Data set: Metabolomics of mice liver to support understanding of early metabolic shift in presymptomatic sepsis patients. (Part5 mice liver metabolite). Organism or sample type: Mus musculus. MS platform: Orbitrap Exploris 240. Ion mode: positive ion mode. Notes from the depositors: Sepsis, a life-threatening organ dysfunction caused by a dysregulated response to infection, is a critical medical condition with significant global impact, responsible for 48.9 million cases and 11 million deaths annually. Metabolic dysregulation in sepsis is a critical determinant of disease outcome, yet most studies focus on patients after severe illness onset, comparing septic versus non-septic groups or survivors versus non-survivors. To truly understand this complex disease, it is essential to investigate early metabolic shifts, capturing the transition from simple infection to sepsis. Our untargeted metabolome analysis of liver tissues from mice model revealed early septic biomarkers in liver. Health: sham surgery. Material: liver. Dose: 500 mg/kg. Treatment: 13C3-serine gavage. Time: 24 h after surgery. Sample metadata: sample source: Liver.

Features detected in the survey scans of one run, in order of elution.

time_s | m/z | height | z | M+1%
8 | 150.969 | 5.4e5 | - | -
10 | 132.958 | 1.1e6 | - | -
11 | 117.959 | 1.1e6 | - | -
11 | 403.860 | 8.9e4 | - | -
12 | 417.840 | 1.4e5 | - | -
13 | 485.811 | 9.1e4 | - | -
13 | 173.029 | 2.3e5 | - | -
15 | 150.969 | 1.1e6 | 1 | 2
15 | 79.956 | 5.5e5 | - | -
15 | 191.972 | 4.2e5 | - | -
15 | 104.963 | 3.5e5 | - | -
15 | 264.873 | 3.3e5 | 1 | 8
15 | 263.889 | 2.9e5 | - | -
15 | 96.982 | 2.4e5 | - | -
15 | 81.954 | 2.2e5 | - | -
15 | 88.968 | 1.8e5 | - | -
15 | 282.883 | 1.4e5 | - | -
15 | 115.963 | 1.2e5 | - | -
15 | 98.980 | 1.2e5 | - | -
15 | 130.963 | 1.1e5 | - | -
15 | 97.966 | 1.1e5 | - | -
15 | 281.899 | 1.0e5 | - | -
15 | 308.900 | 1.0e5 | - | -
15 | 103.979 | 9.2e4 | - | -
15 | 173.961 | 8.9e4 | - | -
16 | 159.013 | 7.1e5 | - | -
19 | 431.819 | 4.1e5 | - | -
19 | 418.811 | 1.1e5 | - | -
22 | 429.824 | 1.0e5 | - | -
22 | 118.086 | 7.9e5 | - | -
22 | 400.800 | 1.7e5 | - | -
27 | 132.958 | 6.6e5 | - | -
32 | 118.086 | 8.1e5 | - | -
32 | 88.076 | 2.8e5 | - | -
34 | 480.836 | 1.0e5 | - | -
35 | 462.825 | 2.8e5 | - | -
43 | 118.086 | 8.3e5 | - | -
47 | 90.971 | 1.1e5 | - | -
47 | 89.964 | 6.9e5 | - | -
48 | 484.828 | 1.1e5 | - | -
52 | 89.964 | 7.4e5 | 1 | 3
52 | 118.086 | 7.0e5 | - | -
52 | 135.969 | 3.9e5 | - | -
52 | 176.972 | 1.8e5 | - | -
54 | 112.112 | 8.5e5 | 1 | 8
54 | 73.969 | 3.3e5 | - | -
55 | 449.078 | 7.9e5 | 1 | 21
55 | 256.134 | 5.7e5 | - | -
55 | 302.140 | 4.4e5 | - | -
55 | 259.142 | 3.5e5 | - | -
55 | 85.089 | 2.5e5 | - | -
55 | 172.992 | 1.9e5 | - | -
55 | 217.239 | 1.7e5 | - | -
55 | 301.152 | 1.5e5 | - | -
55 | 309.141 | 1.4e5 | - | -
55 | 329.096 | 1.4e5 | - | -
55 | 261.138 | 1.3e5 | - | -
55 | 447.082 | 1.2e5 | - | -
55 | 453.075 | 1.1e5 | - | -
55 | 301.113 | 9.9e4 | - | -
55 | 291.123 | 9.8e4 | - | -
55 | 331.092 | 9.6e4 | - | -
55 | 71.073 | 9.3e4 | - | -
55 | 118.086 | 7.9e5 | - | -
55 | 297.115 | 2.2e5 | - | -
55 | 118.966 | 1.9e5 | - | -
55 | 119.959 | 1.8e5 | - | -
55 | 162.956 | 1.1e5 | - | -
57 | 208.087 | 7.1e5 | 1 | 6
57 | 75.092 | 5.8e5 | - | -
57 | 147.163 | 3.1e5 | 1 | 7
57 | 246.090 | 2.3e5 | 1 | 8
58 | 160.181 | 1.4e5 | - | -
59 | 248.090 | 2.9e5 | 1 | 9
60 | 88.076 | 2.5e5 | - | -
60 | 234.181 | 9.9e4 | - | -
61 | 86.993 | 1.1e6 | 1 | 12
61 | 101.008 | 1.0e6 | 1 | 13
61 | 105.003 | 7.9e5 | 1 | 13
61 | 132.998 | 7.5e5 | 1 | 13
61 | 218.984 | 7.1e5 | - | -
61 | 216.951 | 5.2e5 | - | -
61 | 130.965 | 4.0e5 | - | -
61 | 232.999 | 3.6e5 | - | -
61 | 234.961 | 3.1e5 | - | -
61 | 232.923 | 3.0e5 | 1 | 17
61 | 114.988 | 3.0e5 | - | -
61 | 148.977 | 2.9e5 | - | -
61 | 102.970 | 2.7e5 | - | -
61 | 68.982 | 2.7e5 | - | -
61 | 120.020 | 2.5e5 | - | -
61 | 151.009 | 2.2e5 | - | -
61 | 147.014 | 2.2e5 | - | -
61 | 248.900 | 2.2e5 | - | -
61 | 116.986 | 2.1e5 | - | -
61 | 249.949 | 1.8e5 | - | -
61 | 86.009 | 1.7e5 | - | -
61 | 133.035 | 1.5e5 | - | -
61 | 125.953 | 1.5e5 | - | -
61 | 200.973 | 1.5e5 | - | -
